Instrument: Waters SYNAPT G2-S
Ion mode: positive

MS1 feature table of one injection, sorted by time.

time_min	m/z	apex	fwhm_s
3.57	175.075	1.1e3	20
3.57	309.166	1.0e3	32
3.57	413.080	7.7e2	25
3.57	309.936	6.7e2	53
3.57	303.073	6.2e2	20
3.57	222.111	6.0e2	28
3.57	237.148	5.0e2	37
3.57	110.976	4.8e2	20
3.57	301.108	4.2e2	65
3.63	305.186	1.8e3	33
3.63	394.196	1.3e3	20
3.63	401.140	1.0e3	32
3.63	430.173	4.3e2	20
3.71	477.135	2.0e3	28
3.71	136.931	1.3e3	161
3.71	269.911	9.3e2	40
3.71	223.131	7.7e2	57
3.71	151.040	6.8e2	37
3.71	279.121	6.5e2	28
3.71	123.117	5.2e2	62
3.71	115.039	4.2e2	28
3.71	187.126	4.0e2	37
3.76	473.198	2.3e3	20
3.76	305.100	1.5e3	17
3.76	146.061	1.2e3	28
3.84	421.111	1.9e3	15
3.84	199.180	1.8e3	12
3.84	217.031	6.9e2	20
3.84	215.107	5.5e2	73
3.84	169.086	5.3e2	25
3.84	341.156	3.8e2	33
3.90	397.144	2.1e3	20
3.90	431.096	1.5e3	17
3.90	263.091	1.1e3	20
3.90	266.107	7.2e2	32
3.90	222.959	5.7e2	116
3.90	111.969	4.7e2	44
3.96	321.094	8.7e2	25
3.96	379.135	5.6e2	41
3.96	290.858	5.1e2	44
3.96	150.915	4.6e2	28
4.04	461.103	2.3e3	20
4.04	105.033	2.1e3	28
4.04	233.013	1.3e3	25
4.04	455.186	1.0e3	93
4.04	414.268	9.6e2	28
4.04	351.142	9.1e2	28
4.04	353.115	6.2e2	40
4.04	193.132	5.4e2	57
4.10	449.139	2.0e3	28
4.10	523.252	1.5e3	23
4.10	563.245	6.4e2	28
4.10	245.116	6.0e2	16
4.18	171.101	8.6e2	16
4.18	357.151	7.3e2	28
4.18	217.122	7.0e2	60
4.18	465.135	5.8e2	40
4.18	279.157	4.8e2	65
4.24	135.081	1.7e3	28
4.24	214.918	4.9e2	40
4.24	102.013	4.4e2	101
4.24	177.958	3.9e2	98
4.31	123.081	2.4e3	28
4.31	201.127	2.3e3	20
4.31	163.112	2.2e3	25
4.31	133.102	2.0e3	20
4.31	143.086	1.9e3	25
4.31	147.117	1.9e3	15
4.31	205.122	1.9e3	37
4.31	131.086	1.8e3	20
4.31	128.063	1.7e3	15
4.31	183.115	1.7e3	28
4.31	177.127	1.6e3	28
4.31	159.117	1.6e3	15
4.31	109.102	1.3e3	33
4.31	211.111	1.3e3	28
4.31	232.996	1.2e3	40
4.31	115.054	1.0e3	15
4.31	154.966	1.0e3	37
4.31	157.101	9.0e2	48
4.31	151.112	8.7e2	48
4.31	159.080	8.7e2	25
4.31	169.101	8.6e2	28
4.31	189.127	8.6e2	57
4.31	281.136	8.5e2	48
4.31	237.148	7.8e2	41
4.31	285.075	7.7e2	28
4.31	179.107	7.7e2	32
4.31	185.132	6.9e2	32
4.31	109.065	5.9e2	48
4.31	171.116	5.3e2	45
4.37	132.081	1.2e3	24
4.37	339.177	5.2e2	28
4.37	303.076	4.3e2	40
4.43	233.152	1.5e3	40
4.43	191.070	9.8e2	25
4.43	107.049	8.4e2	20
4.43	337.163	4.9e2	33
4.51	181.122	7.9e2	28
4.57	294.140	2.2e3	16
4.57	239.140	1.9e3	16
4.57	191.143	1.2e3	40
4.57	453.103	1.1e3	40
4.57	148.112	1.0e3	48
4.57	113.940	6.3e2	80
4.57	110.976	5.6e2	56
4.57	152.062	5.4e2	16
4.57	199.181	4.4e2	73
4.65	235.132	1.7e3	21
4.65	147.080	7.7e2	25
4.65	135.992	5.7e2	37
4.65	287.917	4.4e2	121
4.65	192.923	3.7e2	64
4.65	250.955	2.5e2	41
4.71	291.120	2.2e3	20
4.71	411.160	1.8e3	16
4.71	125.986	1.3e3	285
4.71	158.961	1.3e3	134
4.71	269.910	9.5e2	76
4.71	411.197	7.8e2	36
4.71	309.936	7.5e2	69
4.71	270.909	5.7e2	45
4.71	150.914	3.6e2	68
4.71	280.097	3.5e2	56
4.71	246.895	2.4e2	33
4.79	126.972	1.7e3	198
4.79	138.989	5.9e2	88
4.79	259.095	5.6e2	28
4.79	214.917	5.0e2	64
4.79	288.919	3.4e2	32
4.84	193.120	2.3e3	28
4.84	385.145	2.2e3	20
4.84	209.928	1.0e3	96
4.84	223.169	6.1e2	12
4.84	197.916	5.3e2	60
4.84	101.940	5.0e2	146
4.84	214.986	4.1e2	56
4.84	471.181	4.0e2	20
4.84	156.890	3.9e2	81
4.84	143.959	3.6e2	77
4.84	236.170	2.4e2	36
4.90	197.081	1.5e3	15
4.90	165.090	1.4e3	20
4.90	203.106	1.4e3	20
4.90	144.992	8.0e2	146
4.90	193.916	5.5e2	77
4.90	140.993	3.8e2	51
4.90	188.938	3.6e2	73
4.90	174.128	2.4e2	28
4.98	370.220	1.1e3	23
4.98	341.032	5.0e2	23
4.98	145.930	2.2e2	28
5.04	298.049	2.3e3	23
5.04	180.101	2.1e3	16
5.04	289.102	1.8e3	16
5.04	191.106	1.3e3	33
5.04	209.939	1.0e3	149
5.04	173.096	5.4e2	43
5.04	135.993	5.0e2	68
5.04	103.955	4.5e2	77
5.04	266.914	3.7e2	56
5.04	435.195	2.8e2	25
5.04	304.036	2.5e2	28
5.12	181.086	1.9e3	21
5.12	218.928	1.8e3	84
5.12	167.917	1.7e3	166
5.12	236.938	1.5e3	113
5.12	192.948	1.3e3	170
5.12	159.956	1.0e3	161
5.12	286.920	9.4e2	84
5.12	253.195	5.0e2	32
5.12	192.931	4.1e2	51
5.12	135.045	2.7e2	28
5.12	275.093	2.2e2	33
5.18	208.944	2.1e3	125
5.18	235.169	1.8e3	28
5.18	130.966	1.7e3	183
5.18	282.220	5.5e2	48
5.18	263.126	5.4e2	36
5.18	305.149	5.1e2	15
5.18	307.860	4.6e2	81
5.18	279.864	3.8e2	51
5.18	173.960	2.6e2	33
5.25	112.956	1.9e3	91
5.25	245.894	1.9e3	134
5.25	151.922	1.6e3	146
5.25	250.899	1.6e3	101
5.25	407.131	1.5e3	12
5.25	223.907	6.9e2	61
5.25	237.934	6.6e2	48
5.25	184.885	6.1e2	105
5.25	179.917	5.8e2	138
5.25	149.024	3.1e2	56
5.31	233.079	1.5e3	16
5.31	117.935	1.4e3	125
5.31	181.933	1.3e3	128
5.31	114.971	1.0e3	195
5.31	149.059	8.4e2	25
5.31	486.234	6.8e2	16
5.31	196.912	5.8e2	138
